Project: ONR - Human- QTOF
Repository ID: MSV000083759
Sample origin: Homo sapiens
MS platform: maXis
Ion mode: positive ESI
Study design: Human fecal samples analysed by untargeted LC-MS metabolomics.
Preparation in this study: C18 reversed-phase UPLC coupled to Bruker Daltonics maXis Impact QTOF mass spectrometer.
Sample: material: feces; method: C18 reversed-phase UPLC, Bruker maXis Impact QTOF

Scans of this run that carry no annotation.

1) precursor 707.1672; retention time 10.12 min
707.169/999
705.490/455
704.509/223
703.504/129
419.235/106
357.065/70
421.222/67
223.063/44
447.278/43
299.068/38
355.066/36
251.130/34
356.067/32
420.246/30
220.106/28
287.009/25
101.071/25
237.110/25

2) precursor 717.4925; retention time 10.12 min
717.489/999
715.476/449
333.168/108
433.214/88
561.415/76
714.501/74
347.185/64
431.202/64
714.461/62
477.356/52
478.356/49
289.180/38
535.394/38
435.233/35
319.156/33
562.420/33
679.454/32
434.221/32

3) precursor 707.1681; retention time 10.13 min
707.166/999
705.491/715
704.506/420
704.486/381
419.239/314
703.512/277
703.471/246
420.245/120
421.250/91
705.382/81
357.061/67
181.083/63
477.354/62
421.215/62
283.156/61
356.065/54
251.127/52
149.093/47

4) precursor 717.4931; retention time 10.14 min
717.490/999
715.480/372
433.220/97
347.180/84
561.411/75
333.167/63
477.352/59
535.397/59
714.487/44
435.229/41
434.223/36
223.090/33
478.357/29
603.427/28
319.157/27
123.041/26
431.199/25
307.155/25

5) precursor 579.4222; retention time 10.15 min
577.405/999
579.424/655
576.430/200
319.178/78
293.170/75
307.190/70
308.195/51
123.041/41
576.506/41

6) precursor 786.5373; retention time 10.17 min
786.540/999
783.522/70
501.282/40
784.552/40
191.108/29
333.168/26
503.294/26
284.814/20
621.465/20
619.442/18
233.110/17
477.350/16
617.433/16
236.126/16
502.293/16
515.258/16
483.256/15
621.430/15

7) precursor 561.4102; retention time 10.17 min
561.412/999
559.399/499
305.170/335
310.310/224
277.140/198
282.280/165
559.519/108
559.469/107
184.888/85
263.165/73
279.159/72
249.109/70
303.156/70
558.425/68
235.134/59
327.337/52
123.081/46
306.177/45

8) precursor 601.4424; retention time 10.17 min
317.171/999
599.426/311
319.151/244
321.166/229
318.174/160
317.139/136
319.189/127
345.208/126
299.163/74
333.167/65
261.151/56
177.087/53
127.112/51
181.084/50
315.157/46
349.199/45
153.089/43

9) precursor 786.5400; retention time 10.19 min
786.540/999
783.536/75
784.531/68
617.436/35
621.436/33
784.616/28
617.471/27
333.167/20
503.297/19
517.376/18
191.105/18
615.415/17
429.260/17
485.284/17
342.771/16

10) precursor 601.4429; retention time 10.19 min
317.172/999
601.435/350
599.429/293
318.176/250
319.151/159
321.167/124
319.190/86
345.204/84
179.069/41

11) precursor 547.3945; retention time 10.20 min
547.396/999
298.348/161
123.042/134
545.389/133
263.162/49
299.348/38
265.141/36
265.177/33
209.074/32
151.038/30
147.117/29
109.099/28
296.256/26
295.271/26
296.334/26
163.071/25
195.101/25
235.092/23

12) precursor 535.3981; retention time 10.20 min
535.397/999
533.380/437
282.281/105
275.162/68
532.403/61
532.371/47
276.165/30
277.170/25
277.141/24
279.151/23
262.148/23
492.400/21
191.066/21
123.042/20
281.296/18
109.100/18

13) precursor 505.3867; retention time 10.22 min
505.386/999
503.369/150
221.114/120
503.274/66
502.388/58
235.129/51
184.891/38

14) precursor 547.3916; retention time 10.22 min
547.397/999
298.345/140
545.380/139
545.406/139
123.042/112
265.141/62
261.144/48
265.179/34
299.347/29
163.073/28
544.450/24
95.087/24
296.260/23
80.949/22
235.091/21
282.276/21

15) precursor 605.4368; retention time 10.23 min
605.435/999
603.424/974
321.166/472
318.175/370
319.186/319
317.173/310
602.443/292
319.152/261
347.219/158
320.189/103
322.173/97
349.196/79
177.090/55
603.331/54
345.204/53
547.392/52
333.167/49
347.179/48

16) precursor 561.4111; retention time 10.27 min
561.413/999
305.172/355
559.400/312
277.140/247
263.162/123
310.312/122
282.276/116
249.110/103
281.171/83
279.159/81
306.172/79
275.119/72
277.176/61
559.520/58
558.417/51
303.161/50
558.453/40
276.169/34

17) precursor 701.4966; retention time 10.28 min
701.495/999
699.476/378
417.222/315
419.242/284
663.457/80
699.549/77
415.205/72
401.226/68
698.466/56
420.264/52
418.227/51
419.201/48
664.465/44
420.236/43
403.245/37
333.163/34
359.026/32
419.309/31

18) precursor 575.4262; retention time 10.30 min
575.425/999
317.172/512
573.410/338
319.186/141
573.498/131
233.115/129
293.172/112
123.041/82
318.175/81
289.141/78
291.157/77
517.384/73
572.404/61
412.368/54
223.094/51
573.308/30
519.394/29
559.393/28

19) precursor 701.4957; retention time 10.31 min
701.494/999
699.482/381
417.225/279
419.240/269
418.230/94
664.467/65
663.456/63
420.239/58
431.274/50
698.481/43
415.206/43
317.171/41
347.220/36
416.217/33
311.148/31
445.255/31
99.044/28
685.468/28

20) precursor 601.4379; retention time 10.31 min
317.171/999
599.426/450
318.176/233
321.166/226
315.156/205
319.189/187
395.366/159
413.379/148
347.217/109
598.412/77
319.151/73
145.102/71
599.351/61
187.146/59
345.204/59
263.161/57
396.372/56
159.115/53

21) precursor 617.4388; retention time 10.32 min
617.439/999
333.167/310
540.006/233
615.425/111
477.989/101
558.015/90
334.169/71
393.970/68
331.152/60
475.994/52
455.991/41
413.978/31
415.972/29
331.955/26
351.960/23
457.984/17
335.177/17
315.156/15

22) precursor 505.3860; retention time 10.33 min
505.386/999
503.374/50
193.084/32
503.299/22
502.372/17
343.259/16
138.064/14

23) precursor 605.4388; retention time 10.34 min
605.437/999
603.424/616
321.166/454
602.442/210
319.190/192
317.172/128
263.164/124
347.216/95
318.179/73
319.153/70
322.169/55
545.446/39
149.097/38
261.146/35
349.196/35
121.099/33
396.370/32
95.048/30

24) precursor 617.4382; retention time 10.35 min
617.438/999
540.005/210
333.167/206
615.423/107
558.016/83
477.991/77
331.152/67
393.970/41
413.977/38
475.991/37
455.984/36
334.168/35
331.955/26
289.941/25
415.972/19
363.213/19
457.986/14
311.946/13

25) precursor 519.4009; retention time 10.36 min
235.130/999
519.400/763
517.380/501
233.114/230
517.452/113
261.143/110
236.134/109
219.101/62
161.096/58
165.087/55
517.305/54
516.370/51
251.127/51
149.132/49
365.171/47
195.138/45
207.097/41
209.117/41

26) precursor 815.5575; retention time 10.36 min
815.558/999
813.524/78
813.576/44
184.075/30
561.413/30
645.464/27
812.559/27
545.422/26
617.433/17
559.394/17
140.068/17
737.503/14
217.101/14
659.481/14
151.074/13
385.185/13
411.362/13
239.088/13

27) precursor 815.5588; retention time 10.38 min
815.560/999
813.595/45
813.534/35
561.406/26
647.446/23
719.519/22
647.488/22
545.423/21
645.481/20
184.075/19
812.527/19
487.286/18
812.593/18
347.183/18
485.286/17
333.162/15
265.109/14
619.453/14

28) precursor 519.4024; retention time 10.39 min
235.129/999
519.400/503
517.381/242
517.454/162
236.133/137
516.441/78
516.380/70
209.072/59
231.097/54
298.350/51
209.117/48
289.143/48
233.116/42

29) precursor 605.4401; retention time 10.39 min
605.438/999
603.425/626
317.176/138
602.450/119
603.502/113
318.175/103
321.167/101
263.163/81
319.186/64
557.519/56
347.221/49
123.041/45
319.155/41
345.208/36
163.073/35
546.419/32
293.173/32
603.332/32

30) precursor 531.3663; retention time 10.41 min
531.368/999
529.390/45
375.286/38
377.303/26
197.081/23
277.141/23
528.447/21
249.144/20
123.037/20
263.164/20
267.120/19
151.035/19
277.187/19
417.302/16
184.888/15
261.145/14

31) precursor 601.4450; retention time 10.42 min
317.171/999
601.443/653
599.426/363
315.156/331
318.177/156
345.204/88
316.160/76
598.448/76
319.187/66
167.104/59
411.359/56
347.218/54
324.201/49
413.380/48
319.148/47
557.502/47
149.096/43
184.887/41

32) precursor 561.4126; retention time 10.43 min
561.412/999
559.400/71
559.512/37
275.125/35
282.279/25
558.425/24
249.108/22
310.313/19
279.154/16
277.137/14
302.180/13
219.098/11
559.300/9
301.176/9
251.129/8
305.163/8
559.260/8
119.084/8

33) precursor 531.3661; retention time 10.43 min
531.367/999
529.383/72
375.284/51
223.128/50
123.042/28
233.117/27
249.144/22
487.381/17
181.086/15
389.188/15
377.300/15
277.180/15
169.082/15
195.099/13
529.255/13

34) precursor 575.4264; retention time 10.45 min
575.427/999
573.423/216
291.156/168
289.142/129
319.188/121
572.435/110
317.171/103
573.368/71
416.317/65
291.193/62
573.496/61
151.074/52
415.311/49
279.158/48
173.132/46
211.095/46
572.394/45
293.170/44

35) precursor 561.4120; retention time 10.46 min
561.412/999
559.398/84
275.127/29
277.141/28
249.110/23
559.517/22
558.417/18
310.313/17
282.277/13
279.160/11
175.112/9
283.278/8
303.195/8
302.188/8
558.482/8
559.307/8
181.078/7
249.144/7

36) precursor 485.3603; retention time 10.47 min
485.360/999
201.088/917
202.090/120
295.145/59

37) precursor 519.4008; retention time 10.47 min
519.401/999
235.131/446
517.379/268
209.116/187
263.160/49
516.368/41
97.065/41
95.050/40
191.106/39
181.082/33
475.261/32
255.118/31
233.116/31
125.061/29
236.130/28
167.109/27
139.074/26
163.110/26

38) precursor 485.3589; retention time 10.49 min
485.358/999
201.087/750
202.091/106
277.138/33

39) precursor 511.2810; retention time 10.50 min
142.938/999
508.405/192
509.260/187
509.409/76
236.238/69
160.948/65
161.095/64
179.065/58
137.099/54

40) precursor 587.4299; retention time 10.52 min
411.362/999
301.142/420
317.172/359
587.427/298
412.366/288
303.156/210
585.412/183
307.187/125
585.457/92
302.143/79
305.172/78
318.178/75
329.208/60
315.159/58
413.372/49
548.543/43

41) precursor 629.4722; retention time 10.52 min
629.475/999
345.205/898
627.457/221
346.206/205
347.214/135
347.181/120
343.190/106
181.085/90
626.436/90
164.920/84
411.357/83
627.299/81
197.078/74
443.307/74
261.145/73
627.539/67
163.149/59
375.211/56

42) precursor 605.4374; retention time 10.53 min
605.439/999
603.432/466
347.217/326
602.449/277
603.542/192
602.528/139
317.169/105
318.173/103
319.186/97
320.189/60
319.153/57
277.137/45
109.102/44
135.079/41
149.095/40
347.178/37
153.088/37
348.225/35

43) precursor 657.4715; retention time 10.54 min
401.230/999
657.470/642
402.235/241
411.361/219
655.454/128
403.238/66
412.367/58
375.211/54
399.215/45
373.199/41

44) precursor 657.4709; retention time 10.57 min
401.229/999
657.470/649
411.362/436
402.234/196
412.366/142
655.458/111
375.213/59
399.215/57
413.365/40

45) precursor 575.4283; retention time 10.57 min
575.429/999
573.416/249
417.334/224
291.157/119
418.337/118
573.473/117
164.919/104
282.276/81
324.286/78
319.194/75
315.155/75
572.395/74
572.431/69
123.041/57
316.162/55
317.166/42
305.169/39
515.365/39

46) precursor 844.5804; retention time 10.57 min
844.582/999
841.567/56
842.561/32
142.940/26
677.472/26
673.494/18
186.120/16
109.063/15
505.380/15

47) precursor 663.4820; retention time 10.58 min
661.464/999
663.484/806
660.464/148
279.155/80
377.228/78
576.459/60
377.192/56
265.138/48
151.113/43
421.266/42
551.329/41
577.460/41
255.119/40

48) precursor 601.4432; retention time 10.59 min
317.172/999
601.443/345
318.175/192
315.154/86
599.426/70

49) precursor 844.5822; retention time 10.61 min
844.581/999
841.579/57
842.577/46
505.392/33
677.469/22
323.142/20
678.499/19
142.937/18
264.845/18
782.191/15
432.208/15
448.301/15
676.467/15
147.116/15
349.167/15
393.237/14

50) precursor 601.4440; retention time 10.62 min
317.172/999
601.445/274
318.175/216

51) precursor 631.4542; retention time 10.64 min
631.454/999
345.203/715
629.470/489
346.206/142
317.171/119
628.467/87
347.213/82
349.200/55
318.173/47
347.182/45
299.159/41
197.079/37
333.167/35
629.375/30

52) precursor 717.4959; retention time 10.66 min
717.490/999
715.480/564
431.275/137
714.534/101
670.412/82
432.282/69
142.939/69
433.223/63
669.402/63
703.403/63
702.403/51
433.258/49
671.419/47
317.173/46
435.266/44
411.360/42
414.298/39
385.184/38

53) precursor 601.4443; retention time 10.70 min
317.172/999
411.362/943
601.444/321
412.365/281
318.175/193
413.368/41
319.180/40

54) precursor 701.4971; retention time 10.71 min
701.496/999
417.223/240
699.482/178
418.231/72
415.212/50
643.433/48
644.433/28
419.239/27
698.450/24
347.220/23
317.172/21
447.260/16
279.158/13
123.041/13
333.164/12
237.104/11
419.291/11
287.081/11

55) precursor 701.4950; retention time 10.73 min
701.496/999
417.224/206
699.481/127
418.228/64
419.242/34
415.215/34
445.255/20
401.226/18
317.169/16
447.270/15
343.220/15
123.041/14
197.078/13
347.215/13
643.425/12
698.495/11
413.184/10
307.154/10

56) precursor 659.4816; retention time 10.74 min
401.231/999
657.468/676
659.478/551
402.236/253
377.230/133
375.213/70
601.445/62
378.229/62
602.449/61
617.478/61
495.259/50

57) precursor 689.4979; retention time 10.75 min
689.495/999
687.486/669
686.500/382
405.223/326
402.233/296
401.235/245
406.226/166
403.240/118
687.394/110
123.042/99
686.444/92
431.277/89
403.214/82
190.901/76
407.247/75
601.438/75
137.056/70
417.226/63

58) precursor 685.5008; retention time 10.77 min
401.230/999
685.498/955
683.480/411
402.235/273
399.213/206
405.224/141
403.240/121
545.413/89
682.471/89
233.112/88
646.459/85
195.098/79
209.078/72
411.357/63
527.409/59
211.095/57
400.217/53
546.419/51

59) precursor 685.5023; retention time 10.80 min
401.227/999
685.501/789
683.486/489
402.231/275
403.243/221
399.213/166
683.435/139
405.231/133
646.455/122
545.409/79
400.215/70
195.062/62
377.198/54
261.149/52
293.177/52
181.086/52
211.091/50
682.479/50

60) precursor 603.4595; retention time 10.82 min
603.457/999
317.172/688
319.188/671
601.445/504
601.526/262
320.188/215
318.174/136
233.116/79
347.215/79
345.204/67
600.428/65
211.095/49
545.415/48
547.434/48
348.222/45
291.157/40
223.094/39
167.107/38

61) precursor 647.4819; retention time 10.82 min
645.470/999
647.478/310
333.169/182
363.213/59
644.461/59
361.196/48

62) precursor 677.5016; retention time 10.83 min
677.509/999
391.245/389
675.502/347
674.496/85
435.285/76
392.250/62
590.478/52
347.216/51
645.452/46
675.401/44
142.935/42
348.227/34
419.237/31
591.473/30
151.111/29
659.508/28
195.102/27
183.103/26

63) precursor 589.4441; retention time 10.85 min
589.444/999
305.172/967
306.175/231
587.547/199
587.436/172
277.139/134
302.174/124
586.444/97
307.187/96
301.177/83
303.190/54
558.005/54
303.159/46

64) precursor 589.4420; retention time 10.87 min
305.172/999
589.443/876
587.429/205
306.174/200
587.545/163
302.181/141
301.176/97
586.448/90
307.184/65
333.201/53
223.094/41

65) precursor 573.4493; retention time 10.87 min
411.362/999
261.146/886
573.448/509
412.365/302
262.149/165

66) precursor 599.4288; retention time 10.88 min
443.350/999
599.424/436
444.353/380
317.176/240
159.079/231
319.188/223
315.156/214
485.359/151
345.203/131
319.222/105
123.040/83
179.067/70
181.087/64
445.356/59
597.410/58
142.939/56
179.102/55
318.181/53

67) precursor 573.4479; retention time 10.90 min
261.146/999
573.449/591
411.362/579
262.148/181
412.368/139

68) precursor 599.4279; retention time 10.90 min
443.348/999
444.354/506
599.426/480
317.173/445
485.359/214
319.187/208
315.162/186
597.413/144
345.199/143
597.464/116
597.311/113
159.077/94
142.939/93
318.184/78
123.042/78
291.155/76
411.370/70
389.246/65

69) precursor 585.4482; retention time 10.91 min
301.177/999
585.447/523
305.172/489
302.179/152
299.161/148
303.188/125
583.435/121
303.153/79
237.107/66
331.191/51
275.124/50
313.268/49
137.056/41
153.091/41
475.989/41

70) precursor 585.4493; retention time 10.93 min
301.177/999
585.448/743
305.170/557
299.163/370
302.182/305
583.434/275
275.125/248
303.190/187
331.191/177
181.082/127
123.041/126
183.064/121
329.210/109
273.144/107
558.016/106
300.165/104
327.142/93
311.148/87

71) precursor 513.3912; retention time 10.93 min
513.394/999
201.089/761
142.938/451
511.245/154
494.487/114
270.277/108
202.093/99
495.491/96
510.263/82
137.054/76
209.079/73
237.113/61
480.415/53

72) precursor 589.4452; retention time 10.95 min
589.443/999
587.425/180
305.171/116
587.550/88
586.455/70
275.126/58
303.161/37
306.175/37
237.114/35
347.216/33
303.190/32
301.185/29
276.125/28
123.041/23
181.084/23
221.152/23
221.112/21
111.080/20

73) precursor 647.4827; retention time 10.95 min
645.470/999
647.479/400
333.167/177
363.213/138
361.200/53
389.232/46
334.172/46

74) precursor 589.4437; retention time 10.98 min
589.442/999
587.425/77
587.549/50
275.126/43
333.204/20
586.441/17
277.141/15
249.108/14
123.042/13
287.161/13
348.227/12
137.055/12
197.077/11
267.119/11
276.128/11
305.172/11
124.084/10
303.189/10
